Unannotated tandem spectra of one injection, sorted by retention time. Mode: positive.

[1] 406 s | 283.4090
Large (over 20%): 266.902	265.260	223.204	149.132	177.182	217.117	233.183	140.975	195.175	199.041

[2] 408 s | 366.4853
Large (over 20%): 337.230	227.055	282.178	291.170	307.224	324.261	244.825	254.095	281.968	230.825

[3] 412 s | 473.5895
Large (over 20%): 390.209	195.128	422.320	326.178	453.333	468.243	471.292	456.282	348.683	236.121

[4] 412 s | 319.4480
Large (over 20%): 258.888	137.129	127.144	281.127	244.866	133.084	317.121	151.096	161.134	200.109

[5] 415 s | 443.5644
Large (over 20%): 135.117	351.718	196.933	325.733	384.320	285.158	398.833	259.238	307.979	190.047

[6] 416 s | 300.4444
Large (over 20%): 283.263	263.239	271.968	265.254	189.168	228.206	199.162	282.279	239.238	244.004

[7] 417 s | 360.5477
Large (over 20%): 268.298	91.052	315.192	189.164	259.904	162.811	342.207	137.904	269.313	160.869

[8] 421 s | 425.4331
Large (over 20%): 385.168	401.922	378.216	323.689	217.196	356.905	423.756	227.079	314.999	423.255

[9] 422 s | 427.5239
Large (over 20%): 419.980	234.168	285.972	88.015	360.738	363.263	405.753	215.250	265.111	181.100

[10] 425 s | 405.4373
Large (over 20%): 325.269	326.276
Medium (5 to 20%): 313.266	317.334	336.194	347.239	362.225	270.972	378.345	304.368

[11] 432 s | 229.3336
Large (over 20%): 109.101	173.077	211.165	95.086	135.119	153.987	87.008	121.100	197.103	146.129

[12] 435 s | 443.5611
Large (over 20%): 311.286	377.267	265.247	158.964	199.114	357.014	291.262	441.762	189.039	441.256

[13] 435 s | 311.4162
Large (over 20%): 150.069	161.129	183.828	185.816	167.145	309.136	273.200	309.279	135.050	189.132

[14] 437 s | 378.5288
Large (over 20%): 279.801	350.260	376.262	189.044	225.945	255.122	134.999	306.988	374.253	297.966

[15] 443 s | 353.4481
Large (over 20%): 313.172	313.286	314.179	351.211	286.703	142.993	113.073	340.876	325.668	215.040

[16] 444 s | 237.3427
Large (over 20%): 135.113	220.211	121.100	142.137	139.112	217.076	163.152	177.164	149.134	75.067

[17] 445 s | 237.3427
Large (over 20%): 219.211	153.161	95.084	101.094	199.997	169.070	121.098	157.146	91.055	135.112

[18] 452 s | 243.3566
Large (over 20%): 135.113	107.975	140.991	172.110	213.126	173.151	241.166	130.063	159.137	132.967

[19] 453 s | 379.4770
Large (over 20%): 337.172	271.253	259.738	373.725	250.087	180.022	377.257	181.084	231.863	199.153

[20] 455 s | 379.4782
Large (over 20%): 377.311	250.090	301.165	377.180	118.888	217.196	335.894	355.107	376.731	174.994

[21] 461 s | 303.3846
Large (over 20%): 97.968	301.112	231.061	293.695	241.199	301.055

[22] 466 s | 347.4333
Large (over 20%): 345.240	345.142	274.850	83.038	345.095	188.058	291.680

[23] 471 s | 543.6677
Large (over 20%): 135.001	540.367	383.260	270.975	267.150	429.275	321.184	541.371	540.853	219.124

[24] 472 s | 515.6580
Large (over 20%): 311.238	446.260	501.762	279.817	371.229	154.140	163.105	453.689	349.051	123.117

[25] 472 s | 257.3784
Large (over 20%): 235.159	116.153	190.000	139.110	103.076	80.027	167.143	174.150	240.153	95.897

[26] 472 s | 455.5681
Large (over 20%): 452.778	176.154	434.121	137.132	453.298	347.169	439.327	151.070	315.154	453.240

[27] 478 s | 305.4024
Large (over 20%): 261.057	246.103	303.237	223.061	303.105	272.877	255.744	261.176

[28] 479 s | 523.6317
Large (over 20%): 521.346	521.413	481.791	521.628	407.349	227.193	338.683	387.368	499.304	207.099

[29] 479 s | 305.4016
Large (over 20%): 303.099	245.111	201.864	290.156	276.889	257.830

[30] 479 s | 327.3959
Large (over 20%): 267.273	266.249	80.087	113.058	289.147	217.093	281.017	325.273	198.046	249.260

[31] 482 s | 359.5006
Large (over 20%): 341.303	267.269	268.269	137.132
Medium (5 to 20%): 111.114	123.114	342.313	249.254	127.147	285.316

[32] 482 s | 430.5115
Large (over 20%): 427.345	353.302	226.948	427.297	311.291	386.754	428.337	388.266	361.113	428.452

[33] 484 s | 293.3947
Large (over 20%): 160.133	158.962	100.912	160.154	208.085	107.076	224.046
Medium (5 to 20%): 161.129	275.243	102.091

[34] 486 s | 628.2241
Large (over 20%): 626.382	506.470	402.796	626.707	625.407	317.181	561.877	539.340	625.414	626.613

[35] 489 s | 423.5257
Large (over 20%): 355.036	385.237	421.327	350.122	354.264	381.287	389.345	357.104	367.180	324.190

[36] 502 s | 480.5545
Large (over 20%): 362.240	354.305	181.120	463.370	323.281	340.829	479.022	354.777	421.294	439.343

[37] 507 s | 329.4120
Large (over 20%): 291.163	253.212	273.177	145.999	261.116	95.090	311.200	286.283	285.279	327.217

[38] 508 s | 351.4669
Large (over 20%): 349.185	313.291	142.128	314.289	139.855	218.179	113.075	234.199	271.243	349.274

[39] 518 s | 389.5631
Large (over 20%): 313.308	255.267	197.225	117.091	127.148	120.986	213.223	197.114	347.291	113.129

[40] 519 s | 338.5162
Large (over 20%): 135.004	114.106	321.323	100.074	114.089	156.140	221.227	122.925	304.306	226.217

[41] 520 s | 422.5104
Large (over 20%): 135.008	226.953	279.120	133.101	136.083	243.939	371.238	326.200	186.797	215.178

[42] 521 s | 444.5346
Large (over 20%): 442.334	221.141	441.353	329.949	107.010	442.800	242.775	313.793	399.736	401.222

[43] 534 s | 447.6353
Large (over 20%): 255.265	197.226	314.311	381.332	313.308	117.092	381.290	127.150	198.238	243.943

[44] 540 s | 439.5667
Large (over 20%): 406.227	377.038	288.921	154.842	399.227	437.233	246.944	431.869	437.356	135.001

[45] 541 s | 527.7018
Large (over 20%): 525.288	228.170	149.129	524.391	233.120	430.402	286.204	289.157	371.456	427.102

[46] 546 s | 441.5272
Large (over 20%): 348.953	439.376	257.041	439.234	275.236	439.296	226.246	165.213	272.017	129.041

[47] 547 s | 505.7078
Large (over 20%): 255.265	313.309	233.174	371.350	502.921	470.787	155.179	117.093	484.262	304.896

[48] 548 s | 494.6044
Large (over 20%): 226.948	124.085	90.978	362.939	293.082	364.945	430.916	291.092	465.307	401.958

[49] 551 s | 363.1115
Large (over 20%): 226.949	158.964	228.958	361.135	227.953	303.148	361.362	319.038	319.247	361.123

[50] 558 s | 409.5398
Large (over 20%): 271.023	272.031	164.017	346.681	407.417	273.031	343.188	407.280	327.109	367.729

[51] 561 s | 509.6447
Large (over 20%): 507.321	382.304	309.992	334.374	335.314	219.164	403.782	494.711	507.548	449.792

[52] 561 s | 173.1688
Large (over 20%): 114.071	158.969

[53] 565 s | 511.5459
Large (over 20%): 142.935	226.950	509.223	487.912	117.090	425.183	242.932	509.450	509.296	135.000

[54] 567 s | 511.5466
Large (over 20%): 142.938	106.950	243.942	290.912	91.929	226.951	125.114	136.009	156.979	509.305

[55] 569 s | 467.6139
Large (over 20%): 286.915	265.965	465.200	135.001	330.172	465.305	132.049	105.955	316.094	330.961

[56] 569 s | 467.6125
Large (over 20%): 271.975	226.959	352.177	465.374	331.066	185.153	264.930	230.861	236.045	204.804

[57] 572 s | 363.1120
Large (over 20%): 226.951	158.962	361.108	361.176
Medium (5 to 20%): 227.950	361.141	323.223	159.962	360.991	158.175

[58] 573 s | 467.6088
Large (over 20%): 265.956	226.956	270.976	228.145	339.148	135.003	409.400	465.231	465.362	151.040

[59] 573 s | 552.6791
Large (over 20%): 550.624	215.863	531.935	339.291	226.941	469.958	511.277	497.402	466.913	488.879

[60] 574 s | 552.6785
Large (over 20%): 550.626	226.950	534.519	352.901	550.406	262.250	242.222	511.276	336.930	295.980

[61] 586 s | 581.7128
Large (over 20%): 580.112	252.295	579.188	446.879	301.253	581.716	270.979	135.004	370.947	255.228

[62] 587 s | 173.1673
Large (over 20%): 167.913	116.053	171.063	130.090	158.967	153.129	159.090	107.965	119.071	167.089

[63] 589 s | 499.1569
Large (over 20%): 226.951
Medium (5 to 20%): 362.926	158.964	294.935	481.443	111.971	385.082	333.111	496.903	215.049

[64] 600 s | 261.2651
Large (over 20%): 259.081	107.911	259.114	248.103	123.112	98.900	162.811	259.162	192.897	259.105

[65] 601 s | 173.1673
Large (over 20%): 158.115	134.096	160.073

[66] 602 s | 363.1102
Large (over 20%): 226.950	158.963	361.143	86.997	159.962	250.880	229.005	263.216	227.956	361.112

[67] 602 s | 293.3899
Large (over 20%): 160.133	158.961	161.154	291.191	135.001	273.210	161.129	226.953
Medium (5 to 20%): 138.969

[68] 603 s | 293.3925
Large (over 20%): 160.130	161.137
Medium (5 to 20%): 177.162	219.018	102.897	162.015	160.050	221.120	218.271	222.999

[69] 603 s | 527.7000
Large (over 20%): 525.294	243.132	406.443	516.981	243.163	323.249	524.441	258.898	445.786	525.380

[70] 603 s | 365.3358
Large (over 20%): 298.860	226.945	179.068	158.960	246.154	360.119	363.120
Medium (5 to 20%): 340.667

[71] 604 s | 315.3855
Large (over 20%): 313.264	176.931	313.214	200.856

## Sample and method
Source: Homo sapiens
MS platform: maXis
This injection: clinical group: healthy; extract: ethanol-water (1:1); material: skin swab; method: electrospray ionization (positive), C18 reverse phase, maXis Impact
Title: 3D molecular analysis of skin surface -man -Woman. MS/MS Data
